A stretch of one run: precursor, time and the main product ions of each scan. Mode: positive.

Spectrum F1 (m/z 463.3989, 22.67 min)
463.4003 | 100; 405.3345 | 1; 391.3548 | 2; 351.2744 | 38; 309.2762 | 15; 279.2292 | 1;
197.1508 | 6; 140.1071 | 2

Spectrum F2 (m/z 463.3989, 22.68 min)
446.3984 | 2; 419.5056 | 2; 352.0565 | 10; 351.4278 | 100; 197.2286 | 3

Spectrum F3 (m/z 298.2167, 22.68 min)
288.7649 | 3; 283.1644 | 2; 281.3416 | 14; 280.3387 | 100; 261.1281 | 4; 256.2918 | 5;
239.7298 | 5; 198.1876 | 2; 183.0913 | 10; 168.1637 | 4; 162.2023 | 3

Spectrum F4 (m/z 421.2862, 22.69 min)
421.2862 | 100; 404.2590 | 9; 376.2601 | 3; 267.2880 | 17; 266.2847 | 45; 258.1855 | 69;
220.1699 | 37; 202.1227 | 16; 201.1150 | 3; 200.1071 | 5; 164.1071 | 5; 155.0106 | 3;
140.1435 | 2; 123.1171 | 1

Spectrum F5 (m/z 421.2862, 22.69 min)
404.3492 | 18; 403.4348 | 32; 376.3798 | 10; 365.1871 | 6; 363.4406 | 3; 299.2425 | 4;
267.3268 | 23; 258.9302 | 9; 258.2271 | 100; 220.2280 | 66; 202.1711 | 12; 201.1338 | 3;
200.2362 | 4; 164.1577 | 6; 154.9985 | 7; 139.0948 | 2

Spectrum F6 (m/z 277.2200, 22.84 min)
260.2073 | 18; 203.2237 | 100; 201.2156 | 5; 189.2420 | 8; 181.1934 | 3; 177.1845 | 7;
165.1745 | 72; 163.1889 | 53; 161.1600 | 30; 153.1964 | 6; 151.1704 | 56; 149.9792 | 7;
149.1692 | 55; 146.1634 | 13; 137.1806 | 42; 135.1591 | 96; 109.1295 | 11; 95.1306 | 13

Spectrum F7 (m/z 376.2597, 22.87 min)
359.4211 | 97; 320.3998 | 100; 303.3695 | 43; 291.3646 | 22; 236.2980 | 23; 149.0995 | 20

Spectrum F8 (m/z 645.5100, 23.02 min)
645.5144 | 100; 555.4626 | 1; 533.3891 | 12; 532.3845 | 6; 516.3983 | 1; 491.3894 | 2;
490.3860 | 25; 489.3795 | 3; 378.2607 | 2; 377.2541 | 1; 156.1385 | 1

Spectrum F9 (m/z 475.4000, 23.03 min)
475.3993 | 100; 460.3767 | 6; 419.1978 | 5; 403.3539 | 3; 401.1879 | 6; 363.2742 | 37;
363.1364 | 7; 345.1253 | 11; 321.2763 | 19; 307.0733 | 5; 292.2036 | 2; 291.2293 | 2;
289.0625 | 6; 284.2671 | 2; 283.2632 | 4; 209.1508 | 10; 149.0595 | 1; 140.1070 | 2

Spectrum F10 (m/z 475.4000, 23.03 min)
466.5410 | 50; 460.5588 | 7; 457.5345 | 21; 420.0599 | 5; 419.3481 | 100; 417.4467 | 4;
401.3699 | 4; 364.3977 | 9; 363.3915 | 47

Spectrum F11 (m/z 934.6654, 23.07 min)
918.5061 | 4; 917.8800 | 100; 916.7240 | 6; 873.8541 | 3; 635.6324 | 4; 415.4118 | 6;
284.1725 | 3

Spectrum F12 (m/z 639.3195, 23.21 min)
621.5377 | 5; 612.5063 | 2; 611.4982 | 100; 583.4247 | 27; 433.2762 | 3; 369.2802 | 11

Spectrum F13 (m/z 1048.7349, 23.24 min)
1031.9524 | 100; 1030.6688 | 3; 987.9277 | 3; 723.7603 | 3; 617.5770 | 3; 573.4963 | 2;
529.4851 | 2; 485.4934 | 4; 441.4254 | 7; 397.3725 | 2; 353.4130 | 8; 310.0630 | 5;
309.3855 | 50

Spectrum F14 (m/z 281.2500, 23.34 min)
264.3122 | 29; 263.3123 | 100; 246.3108 | 13; 245.3044 | 18; 235.2959 | 18; 211.1350 | 6;
207.2126 | 6; 205.2214 | 3; 197.2483 | 11; 193.2401 | 5; 183.1779 | 8; 179.2118 | 8;
169.1501 | 6; 155.1064 | 5; 151.1517 | 6; 137.1185 | 7; 123.1474 | 7; 109.1287 | 3

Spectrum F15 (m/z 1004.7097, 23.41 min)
987.8799 | 100; 943.9202 | 2; 679.6266 | 3; 485.4200 | 3; 441.4757 | 6; 397.4266 | 2;
353.4362 | 8

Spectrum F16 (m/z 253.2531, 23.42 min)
236.2959 | 100; 219.1837 | 3; 195.2367 | 35; 179.2292 | 16; 169.2034 | 5; 140.1456 | 18;
137.1574 | 38; 81.0910 | 32; 58.0776 | 3

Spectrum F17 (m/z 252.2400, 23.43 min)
234.2973 | 4; 195.2314 | 11; 180.9882 | 5; 180.2063 | 100; 155.1876 | 6; 153.1818 | 27;
140.1818 | 20; 138.1761 | 26; 113.0564 | 3

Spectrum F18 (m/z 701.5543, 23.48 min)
684.7091 | 31; 683.7688 | 74; 682.8898 | 15; 669.6799 | 13; 665.6730 | 46; 655.7584 | 11;
644.5212 | 13; 643.6771 | 100; 642.5935 | 14; 641.6746 | 54; 640.6465 | 26; 638.5695 | 21;
615.5508 | 12; 609.5495 | 10; 589.6979 | 63; 588.6268 | 26; 546.5765 | 10; 433.5064 | 11

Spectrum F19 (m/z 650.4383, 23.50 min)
635.6486 | 9; 633.6434 | 42; 632.6978 | 10; 631.7107 | 3; 592.6105 | 3; 589.2583 | 3;
587.5571 | 3; 538.5703 | 11; 537.6187 | 5; 521.5376 | 3; 509.6205 | 4; 496.4308 | 3;
307.3784 | 12; 184.1511 | 100

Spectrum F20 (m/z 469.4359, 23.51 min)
452.4916 | 30; 451.5215 | 100; 450.7125 | 20; 437.3353 | 12; 426.4212 | 3; 422.7617 | 4;
412.8143 | 11; 411.4949 | 17; 409.3338 | 15; 405.4819 | 3; 397.8963 | 11; 383.4411 | 4;
381.4492 | 3; 353.4157 | 4; 339.4056 | 3; 309.3365 | 3; 247.2621 | 5; 123.1411 | 4

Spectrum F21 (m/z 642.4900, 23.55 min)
627.7211 | 12; 624.6595 | 25; 612.6739 | 55; 612.0410 | 4; 596.6234 | 4; 586.5930 | 13;
569.6058 | 46; 557.6053 | 33; 556.5825 | 26; 555.6068 | 7; 530.5302 | 28; 526.6063 | 13;
490.5108 | 9; 489.5267 | 100; 488.5527 | 14; 487.5117 | 5; 459.4849 | 6; 445.4702 | 6

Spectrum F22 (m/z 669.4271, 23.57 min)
653.4720 | 5; 639.3213 | 26; 613.2686 | 19; 583.2585 | 33; 518.3635 | 8; 433.1539 | 24;
387.1935 | 16; 377.0924 | 7; 376.2628 | 8; 369.1824 | 40; 331.1301 | 16; 200.1725 | 31;
199.1691 | 86; 184.1695 | 14; 172.1411 | 21; 171.1379 | 100; 123.1166 | 5; 102.0912 | 14

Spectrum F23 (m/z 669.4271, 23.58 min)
653.7568 | 11; 652.7732 | 10; 651.7048 | 52; 650.9896 | 13; 639.4410 | 97; 637.7153 | 8;
633.6726 | 8; 618.5219 | 22; 613.4329 | 100; 611.6670 | 41; 610.5581 | 16; 609.6718 | 23;
583.5081 | 10; 557.6656 | 13; 518.6808 | 28; 517.8731 | 46; 376.2192 | 8; 199.2175 | 34

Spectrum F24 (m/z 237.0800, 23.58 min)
237.0836 | 4; 219.2109 | 2; 195.0360 | 100; 152.9892 | 3; 134.9786 | 11; 116.9681 | 92

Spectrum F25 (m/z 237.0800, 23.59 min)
220.2486 | 4; 195.0775 | 100; 179.2321 | 5; 177.2048 | 4; 165.0612 | 2; 163.1882 | 3;
140.1499 | 4; 135.1767 | 3

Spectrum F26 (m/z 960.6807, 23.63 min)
944.5106 | 4; 943.8776 | 100; 943.1604 | 11; 899.8745 | 2; 635.6692 | 3; 485.4393 | 3;
441.4210 | 6; 397.3558 | 2; 353.4035 | 8; 310.2997 | 3; 309.3792 | 55

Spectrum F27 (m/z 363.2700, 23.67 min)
348.4159 | 36; 335.3677 | 7; 327.4037 | 18; 321.3687 | 21; 307.3585 | 100; 303.3633 | 11;
261.2126 | 18; 247.2179 | 29; 241.2311 | 18; 163.1354 | 9; 149.0900 | 11; 123.0862 | 18;
99.1302 | 14

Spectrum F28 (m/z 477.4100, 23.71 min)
462.5468 | 6; 461.5438 | 36; 404.4979 | 12; 365.4363 | 16; 364.4418 | 100; 363.4437 | 33;
323.3641 | 4; 210.2682 | 2

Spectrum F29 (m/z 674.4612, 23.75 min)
665.5508 | 7; 658.5219 | 5; 657.6110 | 61; 656.8920 | 38; 655.7235 | 10; 639.5800 | 25;
617.8200 | 4; 616.6677 | 15; 615.7957 | 5; 614.6777 | 8; 603.3247 | 4; 602.1383 | 8;
601.3762 | 100; 599.5943 | 4; 583.5096 | 14; 562.5581 | 17; 561.5666 | 17; 545.3867 | 64

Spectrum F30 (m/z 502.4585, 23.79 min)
391.0947 | 6; 390.4754 | 100; 364.1263 | 3; 251.2905 | 3; 140.1602 | 5

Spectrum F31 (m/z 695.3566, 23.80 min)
687.1153 | 100; 678.7709 | 69; 677.8348 | 96; 676.6044 | 20; 659.7706 | 10; 639.5733 | 46;
637.7206 | 15; 636.8631 | 12; 635.7392 | 29; 634.7047 | 14; 631.6550 | 16; 621.7356 | 10;
595.6028 | 10; 594.6547 | 11; 583.7484 | 11; 582.8134 | 14; 582.0358 | 12; 563.6226 | 10

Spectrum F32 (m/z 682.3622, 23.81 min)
637.3046 | 56; 581.2422 | 100; 525.1799 | 16; 393.0865 | 4

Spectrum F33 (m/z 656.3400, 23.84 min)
611.4234 | 74; 544.4480 | 18; 543.4478 | 25; 526.3719 | 9; 525.1678 | 13; 513.6107 | 8;
511.8041 | 9; 469.1051 | 18; 406.6924 | 9; 377.2621 | 96; 376.2591 | 100; 372.9209 | 10;
305.9723 | 9; 292.2035 | 22; 290.3494 | 9; 133.0859 | 10; 106.9532 | 8; 93.9100 | 8

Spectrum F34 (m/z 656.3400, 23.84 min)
640.3970 | 4; 639.5097 | 100; 638.7222 | 6; 611.5753 | 15; 610.6080 | 11; 544.6746 | 3;
543.6113 | 6

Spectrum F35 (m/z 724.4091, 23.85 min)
715.7822 | 27; 707.6338 | 49; 706.7185 | 100; 705.9481 | 69; 692.4221 | 25; 689.7946 | 26;
666.7417 | 26; 665.8959 | 40; 664.9313 | 41; 664.0017 | 35; 651.5953 | 22; 638.5770 | 25;
637.6154 | 68; 627.0306 | 23; 625.7524 | 36; 612.7953 | 44; 585.6804 | 30; 512.3057 | 20

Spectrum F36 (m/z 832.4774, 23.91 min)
815.9800 | 40; 814.7664 | 83; 802.8252 | 15; 797.9626 | 15; 796.8459 | 17; 791.6898 | 13;
772.6858 | 26; 771.9004 | 15; 745.8619 | 21; 721.9597 | 13; 720.7965 | 100; 719.9392 | 29;
718.8162 | 17; 678.9669 | 13; 659.5955 | 42; 355.2751 | 43; 281.1852 | 13; 196.2213 | 87

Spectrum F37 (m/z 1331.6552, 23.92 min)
1317.4005 | 72; 1257.7201 | 52; 1242.0999 | 72; 1228.3936 | 96; 1190.1049 | 78; 1119.9606 | 67;
1013.2277 | 74; 908.6191 | 56; 719.6232 | 53; 713.1530 | 84; 695.8132 | 67; 675.2536 | 48;
659.6010 | 100; 633.0860 | 43; 537.9977 | 82; 444.9360 | 45; 323.9756 | 44; 253.8996 | 52

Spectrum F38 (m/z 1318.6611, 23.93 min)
1303.4102 | 20; 1301.3464 | 100; 1286.9241 | 33; 1283.7312 | 22; 1249.0502 | 22; 1230.2963 | 29;
1224.0531 | 22; 1215.5450 | 28; 1204.0898 | 51; 1180.6256 | 31; 1157.2437 | 34; 1053.6366 | 20;
985.3812 | 35; 977.9556 | 24; 941.8457 | 37; 850.6793 | 27; 746.8847 | 39; 626.9172 | 25

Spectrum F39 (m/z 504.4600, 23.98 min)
392.5263 | 14; 391.5298 | 100; 390.5746 | 44; 389.5613 | 3; 365.5549 | 6; 364.5277 | 42;
363.5378 | 17; 252.3362 | 2; 251.3509 | 2; 141.1978 | 3; 140.2055 | 6

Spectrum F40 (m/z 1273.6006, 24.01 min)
1257.1779 | 3; 1256.0083 | 3; 638.4031 | 3; 637.4341 | 100; 581.4323 | 40; 525.2935 | 12;
469.2237 | 3

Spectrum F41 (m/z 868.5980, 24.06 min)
852.4388 | 5; 851.8204 | 100; 851.2021 | 12; 569.5515 | 3; 310.0144 | 3; 309.3798 | 36

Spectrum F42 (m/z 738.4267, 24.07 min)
721.7756 | 40; 720.7623 | 65; 719.9297 | 20; 702.7520 | 12; 693.6790 | 34; 689.7332 | 15;
680.7365 | 14; 679.9462 | 10; 650.8065 | 9; 639.5326 | 100; 638.6028 | 44; 637.6592 | 52;
636.3130 | 12; 625.9033 | 20; 623.6375 | 13; 481.4641 | 10; 463.7000 | 10; 431.4568 | 10

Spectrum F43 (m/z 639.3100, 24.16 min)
639.3116 | 18; 583.2488 | 100; 582.2454 | 22; 527.1859 | 29; 526.1835 | 13; 525.1739 | 3;
471.1213 | 3; 470.1181 | 2; 395.0918 | 7; 394.0891 | 8; 393.0863 | 4; 339.0279 | 2;
338.0276 | 3; 337.0236 | 3

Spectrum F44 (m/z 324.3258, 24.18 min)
321.2521 | 31; 267.2791 | 88; 254.3033 | 27; 250.2611 | 97; 242.8758 | 32; 240.3005 | 98;
212.2194 | 100; 169.1306 | 80; 161.1978 | 36; 156.1167 | 55; 154.0583 | 48; 151.0997 | 49;
129.1054 | 27; 123.1655 | 49; 93.0859 | 27

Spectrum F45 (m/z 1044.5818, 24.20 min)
1027.9218 | 100; 1026.9106 | 15; 1009.9285 | 15; 1004.0880 | 5; 985.8580 | 4; 984.0282 | 10;
970.9526 | 7; 957.9095 | 4; 953.8317 | 9; 932.9604 | 9; 931.9470 | 5; 915.1376 | 5;
877.5417 | 7; 832.4481 | 5; 660.5592 | 6; 613.7660 | 4; 535.4546 | 5; 309.3074 | 25

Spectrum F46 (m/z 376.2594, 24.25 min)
358.4212 | 100; 357.4338 | 25; 320.3299 | 16; 319.2526 | 4; 317.3920 | 7; 302.1740 | 29;
293.3236 | 30; 259.2754 | 6; 254.2699 | 9; 250.2308 | 6; 209.2267 | 4; 131.1281 | 7;
123.0354 | 4

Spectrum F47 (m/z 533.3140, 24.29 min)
526.1646 | 8; 500.5358 | 5; 421.3075 | 20; 420.3057 | 100; 419.2985 | 18; 378.3062 | 23;
377.3011 | 25; 273.8499 | 5; 265.1775 | 13; 241.9886 | 5; 217.0411 | 6; 157.8775 | 5;
155.8347 | 6; 140.1431 | 10; 94.1106 | 5

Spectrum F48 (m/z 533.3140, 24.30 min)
524.8511 | 2; 517.6828 | 3; 516.5961 | 3; 515.6255 | 38; 514.5570 | 8; 497.1820 | 3;
487.4000 | 4; 477.5021 | 3; 476.7754 | 2; 475.4995 | 5; 473.5437 | 6; 469.3780 | 2;
421.5138 | 28; 420.4540 | 100; 419.4026 | 21; 403.4755 | 3; 389.6617 | 2; 377.3494 | 15

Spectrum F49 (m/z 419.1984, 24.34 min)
402.4478 | 3; 401.3340 | 96; 363.8905 | 5; 363.2315 | 100; 345.2249 | 24; 307.2730 | 2

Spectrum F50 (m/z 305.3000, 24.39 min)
288.3199 | 8; 287.3412 | 100; 260.1556 | 13; 249.2399 | 14; 231.2204 | 6; 221.2600 | 8;
189.1764 | 5; 150.1789 | 4; 139.1473 | 3; 137.1649 | 6; 135.0328 | 10; 125.0730 | 3;
123.1567 | 6; 121.0819 | 3; 109.1383 | 6

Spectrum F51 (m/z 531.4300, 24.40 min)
531.4256 | 100; 516.4022 | 2; 459.3809 | 2; 419.3004 | 41; 377.3027 | 10; 265.1771 | 5;
140.1071 | 3

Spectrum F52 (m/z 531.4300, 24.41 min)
513.6027 | 7; 459.5569 | 3; 420.1626 | 8; 419.4704 | 100; 377.4343 | 13; 265.2776 | 2

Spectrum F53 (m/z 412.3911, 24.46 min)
396.4552 | 7; 395.4803 | 100; 370.4313 | 8; 369.6794 | 6; 356.4057 | 55; 308.7001 | 9;
228.2861 | 5; 222.2516 | 17; 221.1976 | 52; 169.1783 | 5; 149.1936 | 6

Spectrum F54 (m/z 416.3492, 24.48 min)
400.6650 | 6; 399.4927 | 100; 381.4569 | 23; 373.4059 | 5; 361.1975 | 10; 360.4151 | 26;
337.6635 | 11; 285.8209 | 6; 275.2143 | 5; 273.2823 | 5; 271.1714 | 7

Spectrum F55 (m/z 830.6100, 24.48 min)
311.2854 | 46; 310.2823 | 100; 309.2792 | 94; 283.2642 | 2; 177.1120 | 4; 134.0894 | 5;
133.0860 | 21; 90.0632 | 3

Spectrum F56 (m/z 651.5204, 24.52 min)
651.5292 | 10; 564.4159 | 100; 508.3504 | 3; 480.3590 | 11; 185.0770 | 4; 184.0733 | 23

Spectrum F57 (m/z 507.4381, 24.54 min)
490.5182 | 6; 488.8173 | 2; 451.2327 | 3; 448.4757 | 10; 447.5411 | 17; 396.3187 | 34;
394.8855 | 11; 283.9187 | 11; 283.3033 | 100

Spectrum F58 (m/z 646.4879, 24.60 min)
631.6414 | 18; 599.6617 | 17; 574.6078 | 2; 541.6087 | 8; 535.2194 | 5; 534.5411 | 100;
533.7589 | 5; 518.5712 | 2; 492.5370 | 6; 475.5573 | 8; 422.4453 | 13

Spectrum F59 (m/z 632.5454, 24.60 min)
632.5463 | 82; 520.4205 | 67; 478.4224 | 3; 408.2956 | 100; 366.2972 | 2; 254.1725 | 9

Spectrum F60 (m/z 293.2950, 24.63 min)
276.3009 | 11; 275.3363 | 100; 249.2011 | 3; 223.2647 | 9; 222.2380 | 4; 206.1140 | 3;
171.1269 | 4; 164.1926 | 5; 163.1591 | 3; 162.1162 | 3; 149.1494 | 7; 137.0382 | 9;
135.1470 | 5; 125.1112 | 4; 107.1197 | 3; 95.0712 | 7; 81.0936 | 3; 71.1032 | 3

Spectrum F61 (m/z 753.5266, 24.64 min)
735.7029 | 100; 669.6531 | 4; 652.6587 | 46; 651.6621 | 28; 634.6481 | 4; 568.5896 | 13;
551.5704 | 47; 550.6318 | 7; 533.5829 | 4; 467.4494 | 16; 451.3027 | 4; 450.4452 | 94;
449.4311 | 10; 426.4351 | 5; 376.4059 | 10; 366.3794 | 13; 348.3878 | 2; 277.3219 | 12

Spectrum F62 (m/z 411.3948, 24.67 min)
394.4842 | 18; 393.4267 | 100; 369.3158 | 5; 366.4375 | 5; 355.3186 | 38; 353.4258 | 5;
352.7737 | 6; 337.3806 | 8; 327.3019 | 3; 322.3822 | 2; 301.3530 | 3; 298.3420 | 5;
295.3162 | 3; 221.2677 | 3; 217.1513 | 4; 149.1025 | 3; 127.1261 | 2; 123.1413 | 2

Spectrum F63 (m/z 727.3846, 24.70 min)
710.7427 | 4; 709.7405 | 19; 708.7823 | 11; 691.8451 | 3; 671.6406 | 3; 670.3966 | 4;
669.5624 | 100; 668.8616 | 11; 667.7787 | 7; 666.7113 | 3; 653.7329 | 3; 639.8434 | 3;
632.3284 | 4; 629.8937 | 4; 628.8719 | 6; 615.7976 | 5; 614.7295 | 5; 611.6996 | 4

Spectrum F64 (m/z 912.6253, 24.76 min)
895.7076 | 79; 894.0916 | 2; 800.8860 | 5; 799.8945 | 3; 725.7074 | 2; 575.6201 | 2;
531.5467 | 4; 487.4663 | 4; 475.5241 | 3; 431.3719 | 4; 359.3852 | 3; 310.3776 | 3;
309.3529 | 20; 303.1949 | 3; 227.8471 | 10; 227.2169 | 100; 215.2241 | 3

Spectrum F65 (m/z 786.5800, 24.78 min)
311.2852 | 42; 310.2821 | 86; 309.2789 | 83; 283.2631 | 11; 184.0733 | 100; 140.1434 | 2;
134.0895 | 4; 133.0860 | 16; 125.0006 | 2; 90.0630 | 2

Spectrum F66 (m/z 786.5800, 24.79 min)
769.7472 | 100; 768.7974 | 71; 767.8107 | 5; 311.3629 | 10; 310.3608 | 29; 309.3606 | 28;
184.0932 | 3

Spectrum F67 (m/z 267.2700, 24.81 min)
239.2572 | 29; 212.1337 | 22; 209.2417 | 100; 208.1773 | 18; 175.1843 | 22; 124.1424 | 18;
81.1027 | 55

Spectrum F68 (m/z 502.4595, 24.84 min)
485.5363 | 100; 483.6887 | 35; 470.5225 | 8; 467.6626 | 21; 459.5433 | 10; 457.5578 | 37;
455.5125 | 8; 446.4595 | 28; 443.4514 | 10; 442.5316 | 20; 430.4162 | 7; 401.4232 | 9;
400.4536 | 7; 364.4399 | 28; 348.3822 | 10; 341.4182 | 21; 309.3688 | 8; 140.1488 | 72

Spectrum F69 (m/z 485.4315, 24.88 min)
468.4688 | 21; 467.4971 | 100; 466.4637 | 24; 449.5405 | 11; 440.4963 | 17; 429.4794 | 32;
426.4819 | 5; 425.4681 | 14; 411.4114 | 8; 401.4655 | 5; 397.4221 | 7; 384.4390 | 5;
383.4567 | 9; 369.3290 | 5; 363.3765 | 19; 359.3727 | 12; 312.9025 | 4; 267.2664 | 5

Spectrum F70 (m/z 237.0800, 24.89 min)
237.0833 | 13; 195.0359 | 100; 152.9891 | 2; 134.9785 | 8; 116.9680 | 52

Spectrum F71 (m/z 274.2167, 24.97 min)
257.2969 | 100; 239.2937 | 32; 232.2016 | 18; 230.0901 | 8; 229.2916 | 5; 211.7856 | 12;
203.1376 | 7; 197.1458 | 7; 190.2055 | 24; 184.1815 | 7; 169.9818 | 6; 169.2153 | 7;
161.8435 | 40; 150.1357 | 19; 135.1323 | 6; 134.0292 | 5; 81.0730 | 8; 52.9034 | 5

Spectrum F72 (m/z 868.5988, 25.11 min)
851.7300 | 70; 850.1852 | 3; 782.8209 | 3; 781.7241 | 4; 756.8033 | 27; 755.8859 | 10;
714.7711 | 2; 644.6533 | 7; 531.5339 | 4; 487.4417 | 7; 475.4973 | 3; 431.3605 | 4;
359.3574 | 3; 309.3462 | 9; 303.3393 | 3; 227.8293 | 10; 227.2249 | 100; 199.1680 | 2

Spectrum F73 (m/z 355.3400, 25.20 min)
339.1187 | 100; 299.3752 | 38; 229.2451 | 23; 207.2603 | 19; 195.2478 | 24; 153.1661 | 37;
109.1391 | 31; 103.1347 | 32

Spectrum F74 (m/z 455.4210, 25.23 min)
439.1978 | 11; 437.5185 | 35; 399.3923 | 11; 397.4504 | 2; 395.4202 | 5; 255.1647 | 3;
213.2604 | 80; 140.8934 | 8; 140.1274 | 100; 138.0955 | 3

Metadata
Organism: Homo sapiens
Acquired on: LTQ Orbitrap Velos
Material: primary human airway epithelial cells
Treatment: icMERS-CoV infection
Method: lipidomics LC-MS/MS positive mode, HSS T3 column, LTQ Orbitrap Velos
Time: 12 h
Project: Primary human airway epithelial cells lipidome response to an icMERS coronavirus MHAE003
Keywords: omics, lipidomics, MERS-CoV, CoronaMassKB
